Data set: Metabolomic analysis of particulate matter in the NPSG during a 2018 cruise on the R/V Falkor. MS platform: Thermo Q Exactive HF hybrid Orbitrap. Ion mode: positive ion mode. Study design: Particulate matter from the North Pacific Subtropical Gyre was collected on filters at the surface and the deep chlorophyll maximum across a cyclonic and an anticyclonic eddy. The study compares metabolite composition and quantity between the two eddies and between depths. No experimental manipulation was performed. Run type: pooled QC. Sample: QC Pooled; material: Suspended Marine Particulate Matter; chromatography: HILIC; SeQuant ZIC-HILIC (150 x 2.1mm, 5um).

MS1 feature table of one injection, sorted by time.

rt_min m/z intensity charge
13.18 220.971 6.5e4 -
13.18 409.932 6.3e4 -
13.18 225.149 5.5e4 -
13.18 423.900 5.4e4 -
13.19 103.051 2.0e5 -
13.19 395.950 1.5e5 -
13.19 450.896 1.1e5 -
13.19 814.903 1.1e5 -
13.19 513.894 1.0e5 -
13.19 177.948 7.2e4 -
13.19 251.916 5.4e4 -
13.21 145.986 1.7e5 -
13.21 294.938 1.3e5 -
13.21 702.859 9.1e4 -
13.21 579.871 5.5e4 -
13.21 512.879 4.6e4 -
13.22 511.896 2.2e5 -
13.22 699.908 1.9e5 -
13.22 111.040 1.9e5 -
13.22 700.863 1.7e5 -
13.22 483.899 1.7e5 -
13.22 249.020 1.6e5 -
13.22 823.991 1.5e5 -
13.22 598.893 1.4e5 -
13.22 134.027 1.2e5 -
13.22 625.841 9.4e4 -
13.22 535.896 8.9e4 -
13.22 463.926 7.5e4 -
13.22 596.997 7.3e4 -
13.22 577.973 6.7e4 -
13.22 626.889 6.1e4 -
13.22 227.418 5.0e4 -
13.24 368.905 1.6e5 -
13.24 135.032 1.6e5 -
13.24 339.345 1.6e5 -
13.24 310.953 1.3e5 -
13.24 364.014 1.2e5 -
13.24 713.889 1.0e5 -
13.24 295.988 8.0e4 -
13.24 611.860 7.7e4 -
13.24 568.837 7.7e4 -
13.24 279.961 7.5e4 -
13.24 683.831 7.3e4 -
13.24 280.958 7.0e4 -
13.24 711.991 6.8e4 -
13.24 205.001 6.5e4 -
13.24 584.814 6.2e4 -
13.24 699.808 6.1e4 -
13.24 537.893 5.7e4 -
13.24 512.844 5.5e4 -
13.24 438.912 5.2e4 -
13.24 251.164 4.9e4 -
13.24 364.197 4.9e4 -
13.24 254.962 4.7e4 -
13.24 290.269 4.5e4 -
13.24 283.283 4.5e4 -
13.24 241.155 4.3e4 -
13.25 460.983 2.3e5 -
13.25 222.008 2.1e5 -
13.25 161.971 2.0e5 -
13.25 122.547 1.8e5 -
13.25 826.885 1.2e5 -
13.25 765.496 1.2e5 1
13.25 880.490 9.5e4 1
13.25 103.956 8.8e4 -
13.25 650.501 8.4e4 1
13.25 264.032 7.3e4 -
13.25 563.894 6.3e4 -
13.25 354.925 5.6e4 -
13.25 299.149 5.1e4 -
13.25 306.155 4.9e4 -
13.27 232.991 1.9e5 -
13.27 609.863 1.5e5 -
13.27 250.026 1.4e5 -
13.27 261.005 1.3e5 -
13.27 551.873 1.2e5 -
13.27 134.025 1.2e5 -
13.27 712.953 1.1e5 -
13.27 678.887 9.2e4 -
13.27 690.972 5.6e4 -
13.27 297.170 5.2e4 -
13.28 482.967 1.8e5 -
13.28 461.928 1.5e5 1
13.28 584.913 1.4e5 -
13.28 477.906 1.3e5 -
13.28 815.857 1.2e5 -
13.28 241.004 1.0e5 -
13.28 498.863 6.5e4 -
13.28 817.852 6.4e4 -
13.28 701.860 6.2e4 -
13.30 336.002 1.5e5 -
13.30 409.969 8.0e4 -
13.30 95.049 4.9e4 -
13.30 140.107 4.7e4 -
13.30 828.882 4.6e4 -
13.31 335.964 8.0e4 -
13.31 512.897 6.3e4 -
13.33 345.989 1.0e5 -
13.33 251.985 9.4e4 -
13.33 179.981 6.9e4 -
13.33 294.992 6.1e4 -
13.33 113.071 5.7e4 -
13.34 510.847 1.7e5 -
13.34 167.071 6.8e4 -
13.34 263.994 5.0e4 -
13.36 97.040 5.3e4 -
13.37 247.025 9.5e4 -
13.37 374.932 6.0e4 -
13.37 149.117 5.0e4 -
13.39 404.987 7.3e4 -
13.39 264.014 6.9e4 -
13.39 310.311 4.8e4 -
13.39 320.171 4.7e4 -
13.39 449.901 4.5e4 -
13.42 108.081 6.4e4 -
13.42 161.096 6.2e4 -
13.45 568.837 5.6e4 -
13.46 381.971 5.6e4 -
13.48 385.935 1.1e5 -
13.48 167.143 5.6e4 -
13.48 273.134 5.4e4 -
13.48 364.197 4.4e4 -
13.49 276.196 2.1e5 -
13.49 363.961 1.7e5 -
13.49 411.990 1.6e5 -
13.49 213.112 1.3e5 -
13.49 386.931 1.1e5 -
13.49 267.159 1.0e5 -
13.49 280.264 9.1e4 -
13.49 295.191 5.9e4 -
13.49 191.107 4.4e4 -
13.51 69.045 2.2e5 -
13.51 125.071 2.2e5 -
13.51 585.877 1.8e5 -
13.51 597.960 1.7e5 -
13.51 139.112 1.7e5 -
13.51 122.072 1.6e5 -
13.51 241.144 1.5e5 -
13.51 237.149 1.1e5 -
13.51 285.170 9.9e4 -
13.51 283.154 9.7e4 -
13.51 325.201 7.5e4 -
13.51 413.988 7.4e4 -
13.51 198.040 6.8e4 -
13.51 127.098 6.2e4 -
13.51 283.283 6.0e4 -
13.51 228.160 5.6e4 -
13.51 244.191 5.5e4 -
13.51 140.107 5.2e4 -
13.51 187.144 5.1e4 -
13.52 226.977 1.6e5 -
13.52 239.164 5.5e4 -
13.52 177.091 4.9e4 -
13.54 126.066 1.7e5 -
13.54 140.082 1.7e5 -
13.54 131.082 1.5e5 -
13.54 100.087 1.4e5 -
13.54 84.056 1.3e5 -
13.54 70.066 1.2e5 -
13.54 379.938 1.1e5 -
13.54 266.007 8.2e4 -
13.54 400.912 7.0e4 -
13.54 196.097 4.7e4 -
13.55 194.085 7.5e4 -
13.55 251.128 6.1e4 -
13.60 226.180 7.4e4 -
13.60 244.191 5.3e4 -
13.60 137.060 4.7e4 -
13.60 277.200 4.5e4 -
13.60 159.117 4.1e4 -
13.61 260.988 6.8e4 -
13.61 340.945 6.0e4 -
13.61 241.155 4.5e4 -
13.61 225.149 4.3e4 -
13.63 299.981 2.1e5 -
13.63 269.175 7.3e4 -
13.63 364.962 6.5e4 -
13.63 299.149 5.8e4 -
13.63 287.149 4.1e4 -
13.64 130.098 5.4e4 -
13.64 98.995 4.5e4 -
13.66 295.191 4.0e4 -
13.67 242.977 1.7e5 -
13.67 258.955 1.3e5 -
13.67 121.065 5.8e4 -
13.67 175.112 5.6e4 -
13.67 149.133 4.5e4 -
13.67 313.165 4.3e4 -
13.67 268.155 3.6e4 -
13.69 348.968 2.2e5 -
13.69 306.155 5.7e4 -
13.69 266.007 5.5e4 -
13.69 391.284 5.3e4 -
13.69 226.108 4.3e4 -
13.71 327.994 8.1e4 -
13.71 286.967 6.5e4 -
13.71 223.023 5.3e4 -
13.71 350.181 4.9e4 -
13.71 315.181 4.5e4 -
13.71 143.070 4.2e4 -
13.71 261.134 3.7e4 -
13.72 286.001 1.2e5 -
13.72 95.050 7.4e4 -
13.72 350.964 7.2e4 -
13.72 273.133 5.3e4 -
13.72 179.143 4.6e4 -
13.72 113.097 3.8e4 -
13.72 127.112 3.6e4 -
13.72 157.170 3.5e4 -
13.74 334.223 4.9e4 -
13.75 199.133 5.5e4 -
13.75 225.980 5.3e4 -
13.75 112.084 4.9e4 -
13.75 152.082 4.7e4 -
13.75 137.060 4.5e4 -
13.75 406.244 4.0e4 -
13.75 140.997 3.6e4 -
13.77 285.005 1.2e5 -
13.77 349.969 8.6e4 -
13.77 304.978 8.1e4 -
13.77 473.958 7.9e4 -
13.77 95.049 6.8e4 -
13.77 244.975 5.5e4 -
13.77 182.045 5.2e4 -
13.77 153.128 4.5e4 -
13.77 285.030 4.2e4 -
13.77 122.105 3.7e4 -
13.78 332.207 6.9e4 -
13.78 170.089 6.7e4 -
13.78 245.139 5.5e4 -
13.78 243.978 5.3e4 -
13.78 147.117 4.6e4 -
13.78 357.191 4.1e4 -
13.78 160.097 4.0e4 -
13.78 360.238 3.8e4 -
13.78 327.180 3.5e4 -
13.80 83.050 4.2e4 -
13.81 269.035 9.6e4 -
13.83 360.202 4.5e4 -
13.83 167.143 3.8e4 -
13.83 226.144 3.6e4 -
13.84 261.134 3.9e4 -
13.86 91.030 4.3e4 -
13.86 272.150 4.2e4 -
13.86 140.107 3.8e4 -
13.86 318.155 3.6e4 -
13.89 214.144 5.2e4 -
13.91 184.030 1.4e5 -
13.91 117.103 4.1e4 -
13.91 84.081 3.5e4 -
13.91 468.905 3.3e4 -
13.92 141.007 7.0e4 -
13.92 183.113 3.6e4 -
13.94 173.117 4.3e4 -
13.95 292.139 4.5e4 -
13.95 132.965 4.0e4 -
13.95 102.067 3.7e4 -
13.95 241.943 3.4e4 -
13.97 128.954 1.4e5 -
13.97 115.087 5.4e4 -
13.97 223.945 4.7e4 -
13.97 152.082 4.5e4 -
13.98 160.097 4.4e4 -
13.98 473.964 4.2e4 -
13.98 115.059 4.0e4 -
14.00 154.005 4.2e4 -
14.00 202.108 4.1e4 -
14.00 113.097 3.8e4 -
14.01 282.970 8.1e4 -
14.01 207.073 7.7e4 -
14.01 147.117 4.9e4 -
14.01 222.149 3.8e4 -
14.01 277.200 3.6e4 -
14.03 271.190 3.8e4 -
14.03 278.212 3.7e4 -
14.03 272.186 3.5e4 -
14.03 226.108 3.5e4 -
14.04 95.050 6.7e4 -
14.04 382.244 5.3e4 -
14.04 165.128 5.1e4 -
14.04 183.034 4.5e4 -
14.04 273.170 3.7e4 -
14.04 98.097 3.7e4 -
14.06 166.071 2.0e5 -
14.06 195.025 1.2e5 -
14.06 115.558 4.8e4 -
14.06 141.014 4.8e4 -
14.06 224.037 4.4e4 -
14.06 287.149 4.2e4 -
14.06 253.016 3.7e4 -
14.07 127.112 4.0e4 -
14.07 207.138 3.2e4 -
14.10 139.087 4.2e4 -
14.12 125.045 2.0e5 -
14.12 143.030 6.0e4 -
14.12 140.997 4.8e4 -
14.12 145.935 4.2e4 -
14.12 294.191 4.1e4 -
14.12 101.108 4.0e4 -
14.12 360.238 4.0e4 -
14.12 450.270 3.6e4 -
14.12 111.067 3.6e4 -
14.12 86.072 3.3e4 -
14.13 290.196 7.3e4 -
14.13 184.057 5.7e4 -
14.13 335.189 5.0e4 -
14.13 149.060 4.5e4 -
14.13 126.092 3.7e4 -
14.13 275.149 3.4e4 -
14.15 304.212 3.3e4 -
14.16 154.123 5.8e4 -
14.16 338.218 4.1e4 -
14.18 178.123 5.8e4 -
14.18 406.244 5.3e4 -
14.18 225.123 4.6e4 -
14.18 173.081 3.9e4 -
14.23 183.078 4.7e4 -
14.23 140.015 4.7e4 -
14.23 220.118 4.3e4 -
14.23 100.087 4.0e4 -
14.23 167.143 3.8e4 -
14.24 165.064 1.1e5 -
14.24 135.067 4.4e4 -
14.24 436.255 4.2e4 -
14.24 153.128 4.1e4 -
14.24 186.160 3.9e4 -
14.24 272.186 3.7e4 -
14.24 138.066 3.4e4 -
14.26 346.223 6.3e4 -
14.26 97.040 6.0e4 -
14.26 253.180 4.9e4 -
14.26 98.097 4.0e4 -
14.26 231.123 4.0e4 -
14.26 286.165 3.8e4 -
14.27 95.049 6.8e4 -
14.27 172.097 5.2e4 -
14.27 160.013 4.0e4 -
14.27 115.087 3.6e4 -
14.29 175.112 4.4e4 -
14.29 173.117 3.7e4 -
14.29 287.149 3.6e4 -
14.30 189.160 5.8e4 -
14.30 102.067 3.4e4 -
14.30 138.055 3.3e4 -
14.32 226.144 5.1e4 -
14.32 106.066 3.9e4 -
14.32 207.102 3.7e4 -
14.32 378.249 3.6e4 -
14.33 167.071 4.8e4 -
14.33 137.060 3.6e4 -
14.33 73.077 3.4e4 -
14.35 315.180 4.2e4 -
14.36 95.050 6.4e4 -
14.36 227.212 4.2e4 -
14.36 278.212 4.0e4 -
14.36 360.238 3.7e4 -
14.38 272.150 4.4e4 -
14.38 244.191 4.4e4 -
14.38 332.171 4.0e4 -
14.38 390.249 3.8e4 -
14.38 227.418 3.5e4 -
14.38 313.165 3.5e4 -
14.38 327.180 3.3e4 -
14.38 119.069 3.3e4 -
14.39 253.965 4.9e4 -
14.39 161.133 3.8e4 -
14.41 209.154 4.6e4 -
14.41 259.118 3.6e4 -
14.41 105.954 3.5e4 -
14.42 113.097 4.3e4 -
14.44 85.077 1.7e5 -
14.44 187.144 5.5e4 -
14.44 98.069 5.4e4 -
14.44 232.118 4.2e4 -
14.44 140.079 3.6e4 -
14.44 275.149 3.6e4 -
14.44 272.186 3.6e4 -
14.45 60.058 7.4e4 -
14.45 250.129 7.2e4 -
14.45 418.244 5.1e4 -
14.45 230.175 4.5e4 -
14.45 149.060 4.5e4 -
14.45 157.170 4.4e4 -
14.45 285.030 4.3e4 -
14.45 226.108 4.2e4 -
14.45 231.116 3.9e4 -
14.45 273.170 3.8e4 -
14.47 196.097 4.7e4 -
14.47 261.134 4.3e4 -
14.47 207.138 3.6e4 -
14.48 95.050 7.2e4 -
14.48 83.086 3.8e4 -
14.50 165.064 1.1e5 -
14.50 297.170 4.8e4 -
14.51 153.077 3.6e4 -
14.53 109.076 2.3e5 -
14.53 103.087 2.3e5 -
14.53 113.071 1.6e5 -
14.53 140.082 1.5e5 -
14.53 130.098 1.5e5 -
